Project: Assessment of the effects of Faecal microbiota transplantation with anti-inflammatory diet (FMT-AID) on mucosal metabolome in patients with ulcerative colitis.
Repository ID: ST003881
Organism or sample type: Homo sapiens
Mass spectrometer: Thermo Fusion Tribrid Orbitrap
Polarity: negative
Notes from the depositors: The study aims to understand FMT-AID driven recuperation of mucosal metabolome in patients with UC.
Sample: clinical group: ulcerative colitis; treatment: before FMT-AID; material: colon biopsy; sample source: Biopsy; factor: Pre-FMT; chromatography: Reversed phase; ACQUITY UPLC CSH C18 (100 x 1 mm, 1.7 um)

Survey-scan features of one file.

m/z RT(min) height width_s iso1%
286.970 4.16 5.9e3 14 -
195.989 4.16 5.8e3 14 -
177.957 4.16 5.8e3 16 -
257.078 4.19 6.7e4 9 -
320.073 4.19 4.5e4 11 -
123.009 4.19 3.8e4 407 -
293.055 4.19 3.1e4 11 -
231.045 4.19 2.5e4 7 -
465.560 4.19 1.5e4 11 -
174.002 4.19 1.3e4 12 -
212.998 4.19 1.1e4 101 -
316.061 4.19 8.5e3 7 -
369.861 4.19 8.5e3 12 -
366.022 4.19 8.1e3 34 -
201.113 4.19 7.4e3 43 -
100.004 4.19 6.9e3 28 -
143.935 4.19 6.8e3 18 -
452.020 4.19 6.6e3 11 -
216.051 4.22 2.7e4 27 -
616.091 4.22 1.4e4 16 -
328.045 4.22 1.2e4 20 -
426.022 4.22 1.0e4 195 -
183.066 4.22 6.5e3 11 -
159.939 4.25 8.7e4 258 -
91.013 4.25 4.0e4 13 -
188.056 4.25 3.8e4 21 -
331.163 4.25 2.2e4 23 -
116.931 4.25 9.8e3 23 -
180.912 4.25 7.6e3 21 -
127.004 4.25 6.3e3 23 -
433.123 4.28 4.5e4 9 -
354.106 4.28 2.8e4 27 -
345.044 4.28 1.8e4 39 -
126.031 4.28 1.8e4 460 -
651.311 4.28 1.4e4 13 -
414.200 4.28 1.3e4 14 -
497.992 4.28 1.2e4 14 -
400.111 4.28 1.0e4 27 -
649.082 4.28 8.5e3 14 -
312.003 4.31 4.5e4 16 -
299.068 4.31 3.5e4 9 -
279.099 4.31 3.0e4 9 -
422.987 4.31 2.5e4 16 -
404.982 4.31 2.4e4 16 -
205.035 4.31 2.0e4 27 -
270.146 4.31 1.6e4 16 -
251.114 4.31 1.4e4 9 -
187.061 4.31 1.1e4 30 -
490.975 4.31 9.8e3 11 -
156.030 4.31 8.3e3 128 -
161.026 4.31 7.4e3 23 -
168.030 4.31 7.4e3 94 -
337.044 4.34 6.4e4 48 16
446.142 4.34 3.6e4 7 -
158.046 4.34 3.1e4 37 -
238.913 4.34 3.1e4 50 -
267.096 4.34 2.1e4 9 -
272.125 4.34 1.9e4 7 -
656.327 4.34 1.4e4 11 -
423.988 4.34 1.2e4 13 -
85.029 4.34 1.2e4 96 -
360.956 4.34 1.1e4 13 -
221.082 4.34 1.0e4 155 -
175.061 4.34 9.2e3 18 -
243.062 4.34 8.9e3 30 -
237.917 4.34 7.9e3 30 -
362.017 4.37 9.4e4 13 13
428.068 4.37 9.2e4 11 14
355.000 4.37 9.2e4 16 13
300.047 4.37 7.3e4 14 14
217.119 4.37 4.4e4 20 -
360.072 4.37 3.8e4 20 -
310.002 4.37 3.6e4 14 -
263.997 4.37 3.4e4 11 -
138.987 4.37 3.4e4 116 -
430.005 4.37 3.2e4 16 -
249.049 4.37 2.4e4 14 -
368.034 4.37 2.2e4 14 -
318.010 4.37 2.1e4 13 -
413.103 4.37 1.8e4 7 -
265.004 4.37 1.7e4 13 -
633.087 4.37 1.7e4 48 -
313.998 4.37 1.6e4 13 -
433.072 4.37 1.6e4 9 -
481.091 4.37 1.5e4 7 -
278.052 4.37 1.5e4 13 -
140.035 4.37 1.5e4 484 -
661.135 4.37 1.4e4 7 -
402.200 4.37 1.3e4 22 -
499.063 4.37 1.3e4 7 -
480.030 4.37 1.2e4 9 -
460.108 4.37 1.1e4 53 -
306.999 4.37 1.1e4 13 -
168.981 4.37 8.3e3 45 -
232.945 4.37 8.3e3 71 -
137.991 4.37 8.0e3 48 -
123.946 4.37 6.0e3 9 -
593.147 4.40 9.1e4 9 33
431.076 4.40 4.1e4 11 -
712.221 4.40 3.1e4 7 -
351.056 4.40 2.9e4 11 -
294.113 4.40 2.8e4 13 -
542.061 4.40 2.8e4 13 37
445.120 4.40 2.7e4 11 -
246.994 4.40 2.7e4 11 -
220.007 4.40 2.1e4 9 -
358.977 4.40 2.1e4 16 -
351.005 4.40 2.1e4 13 -
564.194 4.40 1.8e4 7 -
496.055 4.40 1.7e4 11 -
147.045 4.40 1.7e4 13 -
549.078 4.40 1.3e4 7 -
114.056 4.40 1.3e4 34 -
547.142 4.40 1.3e4 7 -
184.993 4.40 1.2e4 64 -
353.020 4.40 1.2e4 13 -
418.195 4.40 1.2e4 16 -
213.124 4.40 1.1e4 20 -
260.060 4.40 1.1e4 9 -
436.022 4.40 9.8e3 13 -
352.984 4.40 9.7e3 9 -
214.049 4.40 9.0e3 107 -
115.004 4.40 8.8e3 13 -
429.076 4.40 7.1e3 7 -
173.539 4.43 3.6e4 11 -
609.108 4.43 3.4e4 11 -
300.182 4.43 2.9e4 11 -
376.982 4.43 1.9e4 16 -
173.009 4.43 1.9e4 25 -
65.236 4.43 1.8e4 7 -
299.054 4.43 1.3e4 48 -
247.112 4.43 1.3e4 13 -
623.244 4.43 1.1e4 13 -
146.046 4.43 1.0e4 151 -
327.168 4.43 9.3e3 13 -
491.976 4.43 7.0e3 13 -
296.100 4.46 8.2e4 9 -
235.073 4.46 6.0e4 11 -
445.580 4.46 3.0e4 9 -
655.114 4.46 2.8e4 11 -
639.119 4.46 2.4e4 7 -
342.106 4.46 1.5e4 7 -
566.052 4.46 9.3e3 240 -
735.050 4.46 7.0e3 34 -
405.036 4.49 7.7e4 9 -
422.026 4.49 4.1e4 9 -
497.102 4.49 1.5e4 14 -
588.075 4.49 1.5e4 174 -
181.037 4.49 1.4e4 11 -
414.272 4.49 1.3e4 16 -
302.118 4.49 1.3e4 13 -
561.169 4.49 1.3e4 13 -
139.004 4.49 8.1e3 114 -
274.996 4.49 7.5e3 11 -
366.131 4.52 7.1e4 9 -
248.024 4.52 3.3e4 9 -
205.072 4.52 2.9e4 446 -
409.137 4.52 2.3e4 9 -
440.288 4.52 2.0e4 12 -
205.933 4.52 1.0e4 140 -
157.087 4.52 9.2e3 89 -
182.046 4.52 7.8e3 11 -
296.984 4.52 7.7e3 32 -
476.558 4.52 7.3e3 23 -
303.914 4.55 3.8e4 183 -
388.065 4.55 2.7e4 240 -
112.040 4.55 2.4e4 38 -
207.994 4.55 1.5e4 7 -
352.854 4.55 1.3e4 55 -
659.147 4.55 1.2e4 9 -
242.176 4.55 1.1e4 382 -
447.210 4.55 7.7e3 11 -
208.933 4.55 7.6e3 23 -
168.991 4.55 6.9e3 11 -
167.035 4.55 6.7e3 9 -
278.115 4.58 3.9e4 14 -
241.083 4.58 3.0e4 11 -
294.085 4.58 2.8e4 9 -
304.079 4.58 2.5e4 12 -
277.060 4.58 2.5e4 11 -
219.078 4.58 2.3e4 12 -
626.243 4.58 2.1e4 16 -
301.152 4.58 1.9e4 18 -
352.115 4.58 1.4e4 14 -
275.919 4.58 1.3e4 110 -
154.975 4.58 1.3e4 9 -
258.006 4.58 9.5e3 18 -
180.912 4.58 9.5e3 123 -
225.897 4.61 2.9e4 57 -
320.052 4.61 1.4e4 62 -
226.928 4.61 1.1e4 167 -
231.135 4.61 1.1e4 32 -
810.384 4.61 1.1e4 11 -
236.927 4.61 1.0e4 131 -
240.903 4.61 9.0e3 167 -
741.067 4.61 7.3e3 23 -
258.146 4.61 6.2e3 14 -
326.125 4.64 4.9e4 11 23
91.013 4.64 4.7e4 23 -
271.076 4.64 2.9e4 9 -
